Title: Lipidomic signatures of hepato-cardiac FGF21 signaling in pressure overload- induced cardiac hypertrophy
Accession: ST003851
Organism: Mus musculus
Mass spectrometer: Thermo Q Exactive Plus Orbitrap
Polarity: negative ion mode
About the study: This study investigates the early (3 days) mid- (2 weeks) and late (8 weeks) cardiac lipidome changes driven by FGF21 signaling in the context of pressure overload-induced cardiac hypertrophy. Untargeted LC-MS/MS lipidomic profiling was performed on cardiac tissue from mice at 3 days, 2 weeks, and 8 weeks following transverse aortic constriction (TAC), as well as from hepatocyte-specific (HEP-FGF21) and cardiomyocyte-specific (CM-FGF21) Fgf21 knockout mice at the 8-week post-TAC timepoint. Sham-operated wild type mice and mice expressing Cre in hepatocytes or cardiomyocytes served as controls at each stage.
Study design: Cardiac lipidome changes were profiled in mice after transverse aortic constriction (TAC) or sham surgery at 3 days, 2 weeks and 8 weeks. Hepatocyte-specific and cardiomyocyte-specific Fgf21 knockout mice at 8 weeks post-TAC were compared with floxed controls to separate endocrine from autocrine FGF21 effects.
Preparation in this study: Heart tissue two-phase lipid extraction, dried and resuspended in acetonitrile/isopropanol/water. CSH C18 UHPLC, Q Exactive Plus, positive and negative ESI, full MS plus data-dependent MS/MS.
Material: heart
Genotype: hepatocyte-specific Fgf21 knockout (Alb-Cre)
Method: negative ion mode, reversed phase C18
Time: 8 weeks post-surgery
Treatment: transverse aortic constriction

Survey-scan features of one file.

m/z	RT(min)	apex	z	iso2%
793.617	13.02	1.0e5	-	-
203.877	13.02	8.3e4	-	-
732.556	13.02	7.0e4	-	-
455.014	13.02	6.6e4	-	-
197.906	13.02	6.5e4	-	-
182.986	13.02	6.1e4	-	-
161.912	13.03	1.3e5	-	-
247.899	13.03	7.2e4	-	-
219.875	13.05	2.0e5	-	-
218.877	13.05	1.2e5	-	-
206.878	13.05	1.1e5	-	-
337.206	13.05	6.4e4	-	-
177.907	13.05	6.3e4	-	-
643.041	13.05	6.0e4	-	-
176.858	13.05	1.3e5	-	-
367.020	13.05	6.0e4	-	-
781.596	13.07	3.0e5	1	-
509.024	13.07	5.9e4	-	-
818.629	13.08	1.9e5	1	-
204.878	13.08	1.3e5	-	-
790.541	13.08	1.1e5	-	-
212.997	13.08	8.2e4	-	-
341.196	13.08	6.7e4	-	-
814.643	13.09	3.0e5	1	-
832.609	13.09	2.5e5	-	-
820.587	13.09	1.9e5	1	-
205.877	13.09	1.6e5	-	-
878.593	13.09	1.3e5	1	-
868.645	13.09	1.0e5	1	-
230.988	13.09	7.3e4	-	-
274.996	13.09	6.1e4	-	-
758.571	13.11	3.6e5	1	-
872.684	13.11	2.4e5	-	-
819.661	13.11	2.2e5	1	-
178.858	13.11	2.2e5	-	-
667.564	13.11	1.7e5	1	-
877.489	13.11	1.1e5	-	-
209.003	13.11	6.9e4	-	-
774.545	13.11	6.8e4	-	-
308.998	13.11	6.6e4	-	-
483.046	13.11	6.6e4	-	-
267.006	13.11	6.5e4	-	-
595.022	13.11	6.4e4	-	-
854.592	13.11	5.9e4	-	-
846.668	13.12	2.6e5	-	-
872.640	13.12	1.4e5	1	-
894.660	13.12	7.2e4	-	-
599.034	13.12	5.9e4	-	-
796.587	13.14	1.0e5	-	-
257.005	13.14	7.8e4	-	-
194.988	13.14	6.3e4	-	-
247.109	13.14	6.1e4	-	-
847.647	13.15	3.7e5	-	-
1006.605	13.15	3.2e5	1	-
473.283	13.15	2.6e5	1	-
925.663	13.15	2.0e5	-	-
1005.606	13.15	1.8e5	-	-
878.501	13.15	1.5e5	-	-
339.009	13.15	9.7e4	-	-
712.566	13.15	7.0e4	-	-
797.644	13.18	2.5e5	-	-
798.648	13.18	2.2e5	-	-
610.561	13.18	2.2e5	-	-
934.655	13.18	1.5e5	1	-
743.595	13.18	1.4e5	-	-
822.602	13.18	1.3e5	-	-
284.997	13.18	8.3e4	-	-
583.040	13.18	8.3e4	-	-
173.100	13.18	7.8e4	-	-
299.015	13.18	7.4e4	-	-
671.035	13.18	6.4e4	-	-
659.035	13.18	6.4e4	-	-
527.035	13.18	5.9e4	-	-
655.041	13.18	5.9e4	-	-
839.619	13.20	3.9e5	1	18
980.590	13.20	3.7e5	1	-
1141.844	13.20	3.3e5	1	42
899.647	13.20	3.0e5	1	-
709.647	13.20	2.6e5	1	-
598.517	13.20	2.6e5	-	-
990.710	13.20	2.1e5	-	-
701.584	13.20	2.0e5	1	-
718.575	13.20	1.9e5	-	-
150.888	13.20	1.9e5	-	-
735.582	13.20	1.8e5	-	-
335.014	13.20	1.0e5	-	-
1007.898	13.20	9.1e4	-	-
665.044	13.20	8.6e4	-	-
206.988	13.20	7.6e4	-	-
1111.847	13.20	7.1e4	-	-
784.587	13.20	6.7e4	-	-
252.990	13.20	6.5e4	-	-
445.012	13.20	6.3e4	-	-
191.082	13.20	5.9e4	-	-
626.548	13.21	2.8e5	1	-
979.592	13.21	2.6e5	-	-
210.848	13.21	1.5e5	-	-
863.687	13.21	1.4e5	-	-
723.536	13.21	1.1e5	-	-
1024.887	13.21	8.8e4	-	-
176.071	13.21	8.3e4	-	-
169.007	13.21	8.0e4	-	-
609.038	13.21	7.9e4	-	-
565.049	13.21	7.9e4	-	-
214.098	13.21	7.7e4	-	-
159.978	13.21	7.3e4	-	-
431.033	13.21	7.1e4	-	-
675.047	13.21	7.0e4	-	-
461.043	13.21	6.8e4	-	-
225.124	13.21	6.1e4	-	-
844.643	13.23	1.7e5	1	-
481.333	13.23	1.4e5	-	-
279.172	13.23	1.2e5	-	-
815.563	13.23	1.2e5	1	-
381.020	13.23	1.1e5	-	-
230.987	13.23	9.5e4	-	-
451.039	13.23	9.2e4	-	-
621.038	13.23	7.9e4	-	-
369.036	13.23	7.9e4	-	-
519.027	13.23	7.8e4	-	-
611.565	13.23	7.6e4	-	-
175.087	13.23	7.4e4	-	-
279.006	13.23	7.3e4	-	-
629.025	13.23	7.2e4	-	-
549.037	13.23	6.5e4	-	-
649.032	13.23	6.2e4	-	-
533.006	13.23	6.0e4	-	-
413.026	13.24	9.7e4	-	-
593.044	13.24	8.8e4	-	-
463.023	13.24	7.1e4	-	-
543.047	13.24	7.1e4	-	-
231.931	13.24	6.1e4	-	-
877.630	13.26	2.2e5	1	-
162.998	13.26	1.0e5	-	-
851.614	13.26	7.9e4	-	-
349.013	13.26	7.8e4	-	-
485.025	13.26	6.0e4	-	-
178.858	13.27	3.8e5	-	-
611.034	13.27	8.5e4	-	-
445.032	13.27	7.6e4	-	-
184.858	13.27	6.6e4	-	-
627.029	13.27	6.3e4	-	-
883.692	13.29	1.2e5	-	-
850.561	13.29	1.0e5	-	-
854.502	13.29	9.3e4	-	-
579.028	13.29	7.6e4	-	-
695.505	13.29	7.2e4	-	-
816.593	13.30	1.6e5	1	-
769.623	13.30	1.4e5	-	-
241.010	13.30	1.3e5	-	-
399.010	13.30	7.5e4	-	-
817.645	13.30	6.6e4	-	-
774.545	13.30	6.3e4	-	-
974.617	13.30	6.3e4	-	-
872.618	13.31	1.8e5	1	-
832.610	13.31	1.4e5	1	-
192.988	13.31	1.0e5	-	-
391.003	13.31	7.3e4	-	-
675.047	13.31	7.2e4	-	-
577.032	13.31	7.1e4	-	-
451.003	13.31	6.0e4	-	-
663.048	13.31	6.0e4	-	-
475.022	13.32	6.5e4	-	-
860.684	13.34	2.3e5	-	-
1187.752	13.34	2.0e5	1	-
323.014	13.34	1.2e5	-	-
972.657	13.34	1.1e5	-	-
337.030	13.34	9.6e4	-	-
154.991	13.34	9.2e4	-	-
369.000	13.34	7.8e4	-	-
429.037	13.34	7.4e4	-	-
509.044	13.34	7.2e4	-	-
308.998	13.34	6.9e4	-	-
673.051	13.34	6.7e4	-	-
599.520	13.34	6.5e4	-	-
177.907	13.34	6.4e4	-	-
623.034	13.34	6.2e4	-	-
936.672	13.35	1.3e5	-	-
170.986	13.35	1.3e5	-	-
226.994	13.35	1.1e5	-	-
245.004	13.35	8.1e4	-	-
235.000	13.35	8.0e4	-	-
643.041	13.35	7.3e4	-	-
491.034	13.35	6.1e4	-	-
286.141	13.35	6.0e4	-	-
336.856	13.37	2.7e5	-	-
176.858	13.37	2.2e5	-	-
171.884	13.37	1.7e5	-	-
219.875	13.37	1.0e5	-	-
433.012	13.37	9.4e4	-	-
515.015	13.37	8.5e4	-	-
194.988	13.37	7.1e4	-	-
421.012	13.37	6.8e4	-	-
320.998	13.37	6.7e4	-	-
251.011	13.37	6.6e4	-	-
569.024	13.37	6.6e4	-	-
645.038	13.37	6.2e4	-	-
433.049	13.37	6.1e4	-	-
910.656	13.38	1.3e5	-	-
190.858	13.38	1.1e5	-	-
